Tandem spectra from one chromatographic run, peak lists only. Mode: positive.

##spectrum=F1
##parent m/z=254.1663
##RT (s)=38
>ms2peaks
(220.105 13)
(216.940 24)
(202.052 15)
(196.116 202)
(195.113 1000)
(194.128 59)
(168.121 45)
(167.120 236)
(166.135 28)
(165.069 14)
(154.072 61)
(153.067 21)
(150.095 16)
(126.082 23)
(125.073 239)
(123.101 14)
(122.095 61)
(99.067 13)
(98.057 51)
(95.061 20)
(84.047 14)
(70.069 13)

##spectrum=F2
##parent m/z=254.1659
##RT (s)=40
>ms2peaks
(254.164 187)
(234.956 45)
(209.149 18)
(204.178 17)
(199.937 17)
(196.117 314)
(195.113 1000)
(194.129 58)
(193.093 32)
(192.111 20)
(178.048 14)
(168.121 43)
(167.118 185)
(166.130 19)
(154.075 18)
(125.073 151)
(122.100 23)
(116.083 13)
(98.057 52)
(93.053 13)
(88.907 15)
(70.064 29)

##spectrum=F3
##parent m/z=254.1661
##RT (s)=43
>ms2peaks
(243.048 14)
(234.951 28)
(234.002 14)
(226.037 14)
(216.933 15)
(210.141 18)
(197.123 34)
(196.118 154)
(195.115 1000)
(194.963 15)
(194.127 28)
(168.120 40)
(167.121 224)
(164.121 13)
(155.087 13)
(154.077 14)
(153.061 16)
(138.101 14)
(125.073 140)
(122.099 50)
(99.065 15)
(98.058 33)

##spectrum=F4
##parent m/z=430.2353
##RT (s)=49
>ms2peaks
(332.140 58)
(300.112 63)
(300.035 77)
(299.119 60)
(288.944 67)
(287.040 74)
(283.092 111)
(263.132 79)
(246.129 77)
(241.083 123)
(237.093 109)
(232.143 70)
(215.141 65)
(211.112 104)
(203.104 1000)
(195.091 65)
(185.091 128)
(182.060 58)
(166.086 56)
(157.096 104)
(110.032 60)
(86.099 81)

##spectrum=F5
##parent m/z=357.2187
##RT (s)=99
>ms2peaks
(316.133 64)
(303.934 43)
(262.069 48)
(247.129 59)
(245.133 185)
(244.129 1000)
(227.102 164)
(211.149 46)
(210.151 48)
(193.094 56)
(185.160 46)
(183.146 43)
(176.988 81)
(148.068 51)
(147.076 293)
(141.098 54)
(131.055 57)
(130.049 86)
(87.101 41)
(86.102 59)
(84.041 86)
(70.069 131)

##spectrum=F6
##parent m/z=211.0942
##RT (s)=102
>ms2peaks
(197.064 75)
(196.065 269)
(184.093 65)
(183.150 72)
(183.088 473)
(181.099 72)
(169.068 252)
(168.067 1000)
(167.052 82)
(157.086 60)
(156.077 58)
(141.068 48)
(140.962 65)
(127.087 79)
(124.009 53)
(111.071 65)
(110.071 392)
(109.067 82)
(95.062 75)
(94.051 50)
(92.047 70)
(84.071 48)

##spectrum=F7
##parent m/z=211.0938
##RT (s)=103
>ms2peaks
(209.163 107)
(198.068 201)
(197.060 87)
(196.064 352)
(194.087 67)
(192.077 81)
(185.107 131)
(184.096 238)
(183.091 705)
(182.088 117)
(178.007 81)
(168.068 1000)
(140.962 94)
(110.071 577)
(92.991 107)
(92.047 101)
(83.063 104)
(81.048 148)
(72.046 107)

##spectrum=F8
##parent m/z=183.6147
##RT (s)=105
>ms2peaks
(159.065 38)
(158.102 31)
(137.069 41)
(122.050 31)
(115.056 40)
(111.070 36)
(110.073 1000)
(98.087 48)
(93.044 125)
(86.099 104)
(84.065 45)
(83.066 205)
(82.049 99)
(70.063 53)
(69.070 56)

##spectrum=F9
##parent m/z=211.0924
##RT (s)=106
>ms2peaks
(198.957 60)
(197.065 210)
(196.063 735)
(184.092 137)
(183.092 693)
(181.070 66)
(174.049 71)
(170.078 66)
(169.078 212)
(168.067 1000)
(167.058 137)
(164.023 56)
(163.134 68)
(156.081 120)
(153.077 62)
(141.057 64)
(111.075 114)
(110.073 280)
(98.062 75)
(93.047 100)
(83.063 131)
(70.069 66)

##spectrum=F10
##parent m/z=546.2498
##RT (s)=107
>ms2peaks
(451.140 44)
(373.167 84)
(333.150 123)
(332.145 1000)
(314.138 187)
(252.104 50)
(236.100 109)
(235.091 324)
(230.115 121)
(229.114 62)
(215.129 100)
(204.125 55)
(199.073 43)
(195.074 53)
(187.109 219)
(185.094 378)
(169.098 44)
(157.097 192)
(148.061 54)
(142.091 59)
(127.092 77)
(70.069 76)

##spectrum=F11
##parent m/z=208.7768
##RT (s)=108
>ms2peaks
(206.122 35)
(201.057 46)
(199.064 43)
(196.062 421)
(195.858 35)
(193.085 38)
(184.096 49)
(183.092 219)
(182.084 159)
(169.046 49)
(168.067 1000)
(162.102 46)
(157.078 95)
(156.160 37)
(146.070 54)
(143.073 40)
(125.047 46)
(111.071 37)
(110.075 138)
(93.041 49)
(82.049 38)
(70.069 38)

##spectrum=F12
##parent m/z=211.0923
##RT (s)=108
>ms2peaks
(200.055 33)
(197.066 77)
(196.063 603)
(194.087 36)
(193.076 38)
(192.071 34)
(184.094 117)
(183.090 271)
(182.083 60)
(178.134 30)
(169.074 220)
(168.069 1000)
(162.102 31)
(160.088 54)
(156.077 61)
(142.989 30)
(139.021 31)
(121.038 31)
(110.073 184)
(104.071 33)
(93.047 31)
(71.076 30)

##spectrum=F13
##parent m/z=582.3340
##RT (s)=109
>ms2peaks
(582.329 515)
(564.306 58)
(536.324 56)
(465.255 88)
(427.992 70)
(400.659 67)
(368.190 152)
(351.168 249)
(350.176 75)
(343.235 266)
(333.156 60)
(257.157 61)
(254.148 80)
(241.131 57)
(240.137 367)
(216.140 78)
(215.140 1000)
(212.107 272)
(195.075 237)
(129.102 809)
(84.047 63)
(70.066 61)

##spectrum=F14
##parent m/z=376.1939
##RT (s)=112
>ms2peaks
(313.195 178)
(312.192 977)
(298.096 94)
(295.208 94)
(294.178 171)
(268.156 102)
(240.134 130)
(239.138 733)
(231.155 107)
(229.154 1000)
(220.142 171)
(200.071 148)
(196.081 92)
(181.100 397)
(154.105 158)
(153.103 242)
(147.120 109)
(136.069 109)
(125.071 142)
(114.094 104)
(86.064 109)
(84.044 99)

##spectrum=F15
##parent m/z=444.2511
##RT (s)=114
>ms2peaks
(326.163 78)
(313.160 95)
(263.150 84)
(261.121 83)
(246.137 95)
(245.133 359)
(244.131 877)
(233.068 78)
(231.111 226)
(230.116 1000)
(228.102 100)
(227.105 404)
(213.092 166)
(212.151 83)
(197.134 97)
(185.168 119)
(173.130 152)
(169.132 440)
(147.078 443)
(130.054 186)
(86.100 150)
(70.066 116)

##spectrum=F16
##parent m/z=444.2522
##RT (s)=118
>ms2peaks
(247.048 45)
(246.130 89)
(245.130 104)
(244.131 1000)
(231.103 95)
(230.114 206)
(227.097 88)
(219.143 42)
(215.142 49)
(213.088 75)
(201.132 70)
(199.107 52)
(187.144 42)
(173.131 197)
(171.110 48)
(156.078 47)
(147.078 359)
(130.055 179)
(112.088 40)
(87.054 40)
(86.099 62)
(70.065 41)

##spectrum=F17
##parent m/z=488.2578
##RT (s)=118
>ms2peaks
(342.173 60)
(341.182 332)
(263.066 61)
(261.126 64)
(246.042 63)
(245.135 159)
(244.131 327)
(230.155 95)
(229.156 1000)
(218.135 85)
(217.135 334)
(189.138 71)
(183.151 157)
(182.048 312)
(181.094 86)
(171.075 110)
(147.079 171)
(126.069 75)
(120.083 132)
(102.059 131)
(98.062 78)
(70.069 226)

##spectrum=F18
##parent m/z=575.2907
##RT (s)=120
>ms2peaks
(442.241 110)
(439.181 103)
(429.208 328)
(428.213 1000)
(373.181 105)
(369.214 146)
(333.083 97)
(332.164 105)
(331.168 549)
(323.166 167)
(245.127 502)
(244.126 403)
(234.110 110)
(226.119 479)
(218.139 103)
(217.133 777)
(216.104 136)
(213.125 200)
(195.119 128)
(183.077 100)
(120.082 336)
(70.069 159)

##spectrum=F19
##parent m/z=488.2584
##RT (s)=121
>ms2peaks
(377.173 84)
(342.173 268)
(341.181 1000)
(327.107 87)
(272.146 102)
(251.104 89)
(248.093 79)
(246.129 92)
(245.134 320)
(244.134 861)
(229.154 444)
(227.100 92)
(218.135 164)
(217.134 367)
(200.105 104)
(171.079 124)
(159.073 87)
(147.081 308)
(130.108 97)
(126.090 84)
(120.084 92)
(70.064 82)

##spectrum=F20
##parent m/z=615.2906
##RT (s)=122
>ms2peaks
(615.282 171)
(445.172 60)
(398.111 62)
(386.171 134)
(369.168 215)
(355.167 62)
(351.164 116)
(345.148 67)
(340.181 96)
(339.196 99)
(249.111 106)
(247.112 1000)
(240.119 104)
(229.157 228)
(222.130 104)
(213.085 72)
(209.095 76)
(195.085 143)
(167.090 86)
(153.101 59)
(150.056 117)
(101.068 59)

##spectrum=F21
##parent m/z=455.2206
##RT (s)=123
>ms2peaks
(349.162 56)
(283.123 54)
(281.110 56)
(245.118 207)
(244.123 67)
(230.113 61)
(225.118 54)
(216.145 258)
(215.141 1000)
(213.087 100)
(208.104 64)
(197.123 61)
(188.113 57)
(185.161 72)
(181.090 72)
(170.128 57)
(169.138 112)
(152.085 67)
(110.072 85)
(86.099 64)
(84.041 59)
(71.060 57)

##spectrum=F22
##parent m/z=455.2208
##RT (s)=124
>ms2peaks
(324.713 33)
(292.124 52)
(281.118 26)
(246.129 22)
(245.115 119)
(241.093 36)
(230.115 22)
(223.074 26)
(216.142 50)
(215.140 1000)
(213.089 75)
(197.121 39)
(195.079 40)
(185.161 24)
(181.103 63)
(169.133 130)
(167.083 115)
(140.078 28)
(120.076 24)
(109.071 24)
(72.082 23)
(70.067 34)

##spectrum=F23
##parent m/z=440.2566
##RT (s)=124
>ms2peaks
(327.174 138)
(326.202 148)
(325.189 81)
(310.146 157)
(309.142 104)
(245.130 79)
(239.145 58)
(230.117 235)
(229.156 438)
(213.088 260)
(212.105 1000)
(211.143 144)
(197.063 75)
(196.062 167)
(195.075 177)
(184.112 301)
(183.147 225)
(171.074 104)
(167.083 230)
(125.073 74)
(86.093 64)
(70.069 57)

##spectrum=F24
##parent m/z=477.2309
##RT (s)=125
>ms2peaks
(417.677 123)
(378.124 1000)
(312.190 108)
(297.086 130)
(293.087 111)
(286.177 152)
(281.080 225)
(263.060 161)
(249.095 291)
(246.133 101)
(245.082 108)
(244.091 114)
(237.121 696)
(229.156 541)
(221.106 136)
(215.141 408)
(214.052 234)
(201.120 146)
(157.104 127)
(136.081 127)
(96.096 108)
(70.069 130)

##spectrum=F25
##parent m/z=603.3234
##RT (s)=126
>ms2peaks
(504.247 37)
(457.252 17)
(408.189 25)
(407.198 55)
(361.202 15)
(360.189 64)
(342.184 20)
(326.172 26)
(261.127 61)
(246.138 21)
(245.133 141)
(244.131 1000)
(233.133 59)
(227.105 49)
(209.098 16)
(203.105 14)
(198.131 23)
(197.131 133)
(169.136 83)
(147.078 101)
(136.078 58)
(70.068 25)

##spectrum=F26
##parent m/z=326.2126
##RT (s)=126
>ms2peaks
(321.193 125)
(276.171 177)
(250.095 85)
(229.156 274)
(226.120 320)
(223.152 83)
(215.139 293)
(214.125 173)
(213.125 1000)
(211.141 110)
(209.092 281)
(208.107 326)
(190.030 168)
(185.160 158)
(183.151 620)
(181.097 295)
(180.111 171)
(146.030 112)
(116.074 337)
(98.059 131)
(86.099 370)
(70.067 177)

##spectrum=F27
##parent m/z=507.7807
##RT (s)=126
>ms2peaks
(491.231 133)
(476.249 279)
(475.212 105)
(474.207 293)
(473.231 128)
(449.274 83)
(363.177 195)
(346.158 124)
(345.169 222)
(314.171 465)
(266.129 359)
(246.124 131)
(237.117 137)
(235.122 108)
(217.119 1000)
(209.089 112)
(208.110 187)
(195.117 133)
(191.082 101)
(183.152 117)
(155.089 153)
(110.073 135)

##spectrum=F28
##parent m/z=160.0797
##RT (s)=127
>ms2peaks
(160.077 1000)
(142.069 35)
(132.086 69)
(131.062 34)
(130.072 32)
(119.076 37)
(118.067 31)
(117.061 193)
(95.052 40)

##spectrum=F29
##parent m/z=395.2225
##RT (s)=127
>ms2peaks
(363.171 336)
(346.141 142)
(345.166 194)
(339.206 198)
(296.154 231)
(266.124 1000)
(249.095 518)
(248.113 166)
(245.120 340)
(222.106 174)
(221.114 190)
(217.118 421)
(211.144 235)
(209.092 211)
(199.105 138)
(180.071 130)
(169.099 170)
(168.089 146)
(155.096 903)
(122.058 146)
(110.074 757)
(70.072 219)

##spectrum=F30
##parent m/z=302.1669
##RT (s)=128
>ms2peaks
(261.123 284)
(245.130 156)
(244.130 1000)
(234.134 298)
(233.129 934)
(227.104 474)
(216.106 166)
(199.130 142)
(197.129 727)
(170.135 405)
(169.134 505)
(148.078 256)
(147.074 336)
(137.075 450)
(136.076 633)
(130.052 609)
(107.050 401)
(98.062 315)
(91.059 156)
(86.087 149)
(84.047 218)
(70.069 294)

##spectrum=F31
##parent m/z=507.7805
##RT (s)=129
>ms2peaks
(491.233 137)
(476.261 97)
(475.216 158)
(474.217 337)
(473.225 126)
(363.173 362)
(346.162 188)
(345.168 186)
(328.686 105)
(328.186 115)
(318.159 130)
(315.175 115)
(314.173 566)
(266.125 438)
(237.113 317)
(235.119 142)
(217.118 1000)
(208.106 182)
(191.082 153)
(159.090 118)
(155.089 138)
(110.071 269)

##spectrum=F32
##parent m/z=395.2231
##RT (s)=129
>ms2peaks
(363.178 122)
(328.142 159)
(322.180 150)
(317.154 150)
(314.171 122)
(300.138 119)
(296.167 181)
(266.125 799)
(249.103 365)
(248.114 218)
(244.131 133)
(235.118 156)
(231.096 122)
(229.157 170)
(221.100 139)
(217.116 249)
(199.105 125)
(156.073 130)
(155.093 575)
(110.073 1000)
(86.099 119)
(70.066 176)

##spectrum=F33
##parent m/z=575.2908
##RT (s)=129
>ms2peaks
(429.211 273)
(428.215 1000)
(343.182 125)
(332.163 162)
(331.164 490)
(313.144 231)
(295.164 142)
(272.142 120)
(259.085 125)
(245.133 273)
(244.130 336)
(234.110 199)
(229.155 151)
(226.120 484)
(217.132 769)
(216.103 219)
(201.116 151)
(198.123 271)
(186.125 134)
(147.070 125)
(126.053 151)
(120.081 376)

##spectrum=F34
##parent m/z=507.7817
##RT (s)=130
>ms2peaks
(491.236 163)
(474.209 397)
(473.222 158)
(446.216 206)
(363.179 421)
(346.151 267)
(345.166 256)
(328.684 177)
(328.185 244)
(315.175 145)
(314.173 601)
(266.126 433)
(246.121 173)
(237.120 138)
(235.119 218)
(218.124 150)
(217.121 1000)
(208.109 274)
(191.080 336)
(181.097 178)
(155.094 249)
(110.073 302)

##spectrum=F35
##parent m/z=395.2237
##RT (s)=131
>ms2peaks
(353.835 88)
(346.154 148)
(345.171 135)
(328.171 133)
(300.146 150)
(284.148 166)
(267.130 91)
(266.127 759)
(252.156 88)
(250.085 91)
(249.100 489)
(233.101 75)
(222.097 75)
(221.108 117)
(217.120 206)
(181.097 137)
(176.079 93)
(156.092 95)
(155.096 290)
(120.078 77)
(110.073 1000)
(86.095 137)

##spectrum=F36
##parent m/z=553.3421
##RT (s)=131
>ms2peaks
(440.256 39)
(343.195 31)
(327.164 29)
(310.209 60)
(292.208 21)
(245.133 130)
(244.130 1000)
(230.104 21)
(229.154 37)
(227.103 56)
(217.119 19)
(212.106 126)
(211.143 270)
(201.121 41)
(197.128 82)
(195.079 19)
(183.150 172)
(169.134 30)
(167.081 42)
(147.078 63)
(130.050 18)
(70.067 22)

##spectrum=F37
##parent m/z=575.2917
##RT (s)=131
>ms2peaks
(533.916 92)
(461.896 104)
(430.209 90)
(429.221 104)
(428.218 690)
(332.161 111)
(331.160 603)
(323.177 262)
(313.142 113)
(291.225 99)
(266.117 104)
(245.131 265)
(234.116 270)
(227.073 149)
(226.117 281)
(218.135 142)
(217.131 1000)
(216.102 128)
(215.142 102)
(214.087 140)
(213.093 125)
(120.081 345)

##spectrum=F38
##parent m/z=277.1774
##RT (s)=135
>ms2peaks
(264.203 149)
(244.125 236)
(227.102 385)
(212.146 108)
(211.147 569)
(197.134 89)
(194.125 149)
(184.151 264)
(183.150 1000)
(181.133 102)
(169.135 500)
(167.058 82)
(151.130 97)
(147.078 439)
(98.062 193)
(94.888 93)
(87.105 82)
(86.096 121)
(84.047 247)
(72.082 80)
(71.072 108)
(70.067 428)

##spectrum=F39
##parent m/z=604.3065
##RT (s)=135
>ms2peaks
(604.303 160)
(489.236 332)
(461.236 151)
(441.237 168)
(390.168 94)
(361.196 96)
(360.194 299)
(342.185 124)
(327.172 128)
(326.172 652)
(261.126 591)
(245.117 168)
(244.129 496)
(234.134 194)
(233.127 599)
(229.123 156)
(228.107 113)
(227.102 1000)
(197.131 345)
(169.134 287)
(136.078 220)
(116.071 90)

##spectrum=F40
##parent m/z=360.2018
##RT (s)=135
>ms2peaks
(312.198 50)
(289.129 48)
(283.102 56)
(281.147 48)
(263.143 66)
(254.164 63)
(241.086 56)
(235.145 68)
(230.164 156)
(229.157 1000)
(224.106 61)
(222.097 52)
(211.150 48)
(184.114 52)
(183.157 81)
(183.086 61)
(181.095 158)
(173.075 56)
(147.112 59)
(146.117 50)
(120.085 109)
(70.066 206)

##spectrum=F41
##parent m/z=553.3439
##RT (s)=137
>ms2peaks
(440.248 20)
(343.194 21)
(310.214 34)
(292.203 20)
(245.133 104)
(244.132 1000)
(229.155 18)
(227.106 43)
(212.146 30)
(211.146 180)
(197.130 20)
(183.150 113)
(169.137 27)
(147.078 133)
(130.052 18)
(86.098 15)
(70.066 16)

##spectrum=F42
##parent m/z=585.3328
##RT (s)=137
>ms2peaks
(585.326 169)
(473.243 249)
(472.236 656)
(468.248 199)
(455.211 268)
(375.192 333)
(358.169 126)
(357.174 254)
(355.160 219)
(339.208 197)
(244.132 216)
(241.082 112)
(229.126 299)
(227.114 174)
(226.119 1000)
(211.147 309)
(198.121 270)
(195.083 124)
(183.141 231)
(115.089 140)
(86.097 121)
(70.069 161)

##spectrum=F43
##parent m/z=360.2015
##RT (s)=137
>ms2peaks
(312.150 37)
(284.143 38)
(269.007 39)
(264.147 34)
(263.134 95)
(253.128 48)
(236.104 39)
(231.167 56)
(230.159 85)
(229.157 1000)
(217.131 116)
(211.159 37)
(201.104 56)
(195.105 32)
(183.146 54)
(181.102 56)
(175.119 40)
(165.135 32)
(126.061 46)
(120.079 77)
(98.055 64)
(70.066 101)

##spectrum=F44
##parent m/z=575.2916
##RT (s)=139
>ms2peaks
(470.228 57)
(429.214 192)
(428.214 1000)
(342.186 71)
(332.154 91)
(331.161 491)
(323.167 104)
(314.139 70)
(246.132 86)
(245.130 626)
(234.110 71)
(230.118 80)
(227.113 53)
(226.119 371)
(218.137 231)
(217.133 760)
(216.100 152)
(198.124 97)
(195.115 108)
(126.052 58)
(120.083 264)
(101.072 50)

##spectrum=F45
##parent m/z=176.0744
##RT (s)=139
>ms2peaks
(176.071 162)
(174.091 78)
(162.054 31)
(161.053 45)
(160.072 244)
(159.069 1000)
(158.064 115)
(148.002 26)
(144.043 42)
(137.047 19)
(136.034 19)
(134.060 22)
(131.069 20)
(130.066 387)
(120.046 117)
(119.041 19)
(116.051 27)
(105.049 23)
(103.056 68)
(95.049 46)
(93.056 30)
(82.015 23)

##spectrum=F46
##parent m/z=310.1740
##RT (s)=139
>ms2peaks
(300.163 215)
(246.139 183)
(245.168 179)
(244.169 1000)
(242.076 138)
(226.157 142)
(217.131 585)
(215.076 130)
(211.094 154)
(199.011 142)
(181.099 134)
(175.119 130)
(174.049 138)
(169.057 138)
(167.099 142)
(160.015 150)
(158.006 159)
(147.114 321)
(130.092 159)
(104.054 138)
(84.082 224)
(70.070 366)

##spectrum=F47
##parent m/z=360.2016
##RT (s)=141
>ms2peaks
(312.191 25)
(263.137 21)
(231.153 20)
(230.161 114)
(229.157 1000)
(217.128 23)
(211.145 11)
(201.108 35)
(183.150 67)
(181.102 20)
(173.114 13)
(153.108 18)
(132.100 14)
(120.090 12)
(116.077 14)
(105.055 15)
(104.055 92)
(98.063 24)
(86.097 20)
(71.073 12)
(70.067 130)

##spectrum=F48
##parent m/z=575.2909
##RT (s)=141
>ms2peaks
(575.285 157)
(558.265 98)
(429.222 213)
(428.215 1000)
(342.188 100)
(341.184 109)
(332.161 125)
(331.159 455)
(323.172 150)
(314.134 114)
(245.127 573)
(244.116 102)
(234.110 159)
(230.121 112)
(226.121 252)
(219.140 95)
(217.131 862)
(216.102 98)
(198.121 107)
(195.106 129)
(175.087 95)
(120.082 189)

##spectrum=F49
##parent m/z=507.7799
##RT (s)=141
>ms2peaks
(474.205 184)
(473.215 174)
(363.179 194)
(347.176 126)
(345.163 194)
(328.711 146)
(328.180 151)
(315.178 121)
(314.174 528)
(301.196 126)
(266.123 167)
(246.129 169)
(235.117 280)
(227.121 131)
(217.120 1000)
(209.092 308)
(207.121 172)
(199.119 126)
(195.115 126)
(181.093 192)
(180.114 116)
(155.097 157)

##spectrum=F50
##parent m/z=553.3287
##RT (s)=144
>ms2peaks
(553.331 142)
(441.252 220)
(440.257 115)
(329.185 102)
(326.190 168)
(325.187 178)
(309.147 106)
(308.163 81)
(264.134 85)
(245.122 225)
(244.130 542)
(230.116 499)
(229.156 1000)
(228.149 85)
(213.104 104)
(212.103 351)
(211.145 216)
(197.128 124)
(184.107 149)
(183.151 196)
(167.087 100)
(70.068 115)

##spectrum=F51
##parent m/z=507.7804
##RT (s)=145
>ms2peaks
(476.259 245)
(474.206 354)
(473.224 219)
(363.177 589)
(346.153 248)
(345.161 245)
(327.154 288)
(314.171 712)
(310.178 348)
(266.124 606)
(263.139 232)
(246.119 192)
(229.153 195)
(226.119 215)
(218.119 199)
(217.120 1000)
(208.111 285)
(181.099 311)
(166.084 192)
(159.083 195)
(155.092 580)
(70.070 219)

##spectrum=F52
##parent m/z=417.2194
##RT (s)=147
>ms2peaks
(307.020 57)
(303.136 33)
(302.152 49)
(274.155 79)
(263.139 78)
(251.054 38)
(246.139 33)
(245.127 35)
(244.167 49)
(229.157 40)
(217.135 122)
(202.098 61)
(162.094 39)
(156.087 112)
(155.083 1000)
(145.047 33)
(127.087 479)
(121.088 39)
(120.081 118)
(116.075 52)
(102.059 33)
(70.064 111)

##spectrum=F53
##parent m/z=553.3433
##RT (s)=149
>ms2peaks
(441.250 40)
(440.253 251)
(344.199 40)
(343.197 150)
(326.182 106)
(325.186 240)
(310.148 48)
(309.147 252)
(308.163 109)
(307.177 55)
(267.134 100)
(244.130 58)
(230.159 109)
(229.156 1000)
(213.109 67)
(212.105 496)
(211.145 199)
(195.076 84)
(184.110 62)
(183.151 161)
(167.080 112)
(86.098 50)

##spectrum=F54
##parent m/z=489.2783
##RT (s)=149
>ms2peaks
(489.272 46)
(377.190 52)
(376.188 156)
(374.202 82)
(280.143 54)
(279.136 420)
(263.140 215)
(262.122 66)
(261.125 710)
(234.132 134)
(233.131 936)
(229.153 62)
(217.136 106)
(212.148 111)
(211.144 1000)
(184.150 59)
(183.150 554)
(137.084 49)
(136.077 348)
(116.074 102)
(98.060 78)
(70.065 70)

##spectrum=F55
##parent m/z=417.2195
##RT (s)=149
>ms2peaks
(337.120 40)
(307.020 51)
(302.140 41)
(274.159 85)
(248.947 42)
(245.143 46)
(244.158 62)
(217.131 77)
(212.086 49)
(197.056 40)
(188.080 37)
(175.119 50)
(156.094 63)
(155.081 1000)
(128.077 40)
(127.089 474)
(120.082 240)
(116.072 196)
(102.065 42)
(71.070 60)
(70.067 66)
(59.059 38)

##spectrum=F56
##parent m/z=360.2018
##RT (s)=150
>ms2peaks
(329.266 126)
(302.059 91)
(273.132 95)
(263.143 91)
(262.100 117)
(253.128 95)
(251.155 129)
(229.159 1000)
(221.072 91)
(217.141 104)
(212.084 132)
(211.174 129)
(207.112 142)
(198.122 88)
(183.142 155)
(181.100 164)
(146.062 91)
(117.006 107)
(116.077 117)
(111.078 95)
(104.053 252)
(70.065 297)

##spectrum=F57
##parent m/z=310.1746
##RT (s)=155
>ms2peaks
(300.172 126)
(289.118 103)
(245.154 163)
(244.165 1000)
(239.021 103)
(227.145 94)
(226.157 277)
(217.132 428)
(209.138 120)
(199.105 111)
(171.094 106)
(148.072 111)
(147.114 543)
(130.089 166)
(129.100 183)
(120.080 320)
(104.052 177)
(84.082 203)
(83.069 100)
(81.071 97)
(71.070 106)
(70.064 206)

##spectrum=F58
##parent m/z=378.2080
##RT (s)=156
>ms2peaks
(316.144 266)
(309.143 581)
(270.137 211)
(255.058 175)
(239.142 334)
(230.156 260)
(229.156 844)
(212.103 740)
(203.068 805)
(195.081 185)
(184.105 838)
(183.147 205)
(178.049 185)
(175.069 607)
(168.076 195)
(167.083 961)
(157.062 958)
(139.091 263)
(125.078 185)
(120.079 260)
(86.099 1000)
(70.066 425)

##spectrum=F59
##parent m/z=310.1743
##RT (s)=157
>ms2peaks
(306.172 90)
(300.169 93)
(245.124 134)
(244.166 1000)
(226.152 215)
(218.144 78)
(217.136 343)
(181.133 99)
(180.062 105)
(171.085 122)
(147.114 375)
(145.078 99)
(139.039 87)
(138.131 81)
(131.091 256)
(130.120 78)
(129.102 247)
(120.083 221)
(115.090 87)
(103.055 128)
(84.082 334)
(70.068 363)

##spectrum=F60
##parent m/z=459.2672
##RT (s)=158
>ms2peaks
(445.334 23)
(364.227 41)
(362.200 57)
(361.195 108)
(360.192 717)
(346.140 22)
(318.214 36)
(264.143 211)
(263.141 1000)
(217.128 25)
(215.151 22)
(213.120 48)
(198.130 23)
(197.129 227)
(195.114 40)
(181.133 28)
(169.134 217)
(166.083 46)
(126.054 59)
(120.084 42)
(98.062 79)
(70.066 114)

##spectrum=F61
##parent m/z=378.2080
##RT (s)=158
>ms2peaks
(322.100 115)
(308.164 139)
(294.107 95)
(263.146 251)
(248.163 109)
(244.179 160)
(241.095 104)
(239.124 133)
(229.155 1000)
(215.142 107)
(211.145 172)
(203.065 121)
(201.135 98)
(196.071 95)
(195.074 142)
(184.117 95)
(168.072 112)
(164.088 98)
(130.056 92)
(120.080 343)
(116.056 101)
(86.099 186)

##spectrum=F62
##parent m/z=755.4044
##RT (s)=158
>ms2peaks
(442.238 90)
(441.258 294)
(440.247 708)
(423.216 75)
(411.249 92)
(356.141 96)
(343.195 83)
(326.178 87)
(325.182 151)
(316.152 81)
(267.149 158)
(264.126 104)
(229.157 989)
(226.117 81)
(213.110 160)
(212.106 1000)
(211.119 79)
(197.136 134)
(195.078 171)
(184.106 352)
(167.082 81)
(131.091 360)

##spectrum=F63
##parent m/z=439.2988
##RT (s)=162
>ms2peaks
(327.215 43)
(326.208 183)
(325.227 12)
(324.227 44)
(296.227 12)
(255.175 12)
(230.156 23)
(229.155 265)
(213.152 22)
(212.146 91)
(211.145 868)
(197.168 16)
(184.151 74)
(183.151 1000)
(167.152 20)
(165.135 12)
(126.055 53)
(116.072 126)
(98.060 44)
(86.098 136)
(70.067 78)

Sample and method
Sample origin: Pseudomonas aeruginosa
MS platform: microTOF LC
Study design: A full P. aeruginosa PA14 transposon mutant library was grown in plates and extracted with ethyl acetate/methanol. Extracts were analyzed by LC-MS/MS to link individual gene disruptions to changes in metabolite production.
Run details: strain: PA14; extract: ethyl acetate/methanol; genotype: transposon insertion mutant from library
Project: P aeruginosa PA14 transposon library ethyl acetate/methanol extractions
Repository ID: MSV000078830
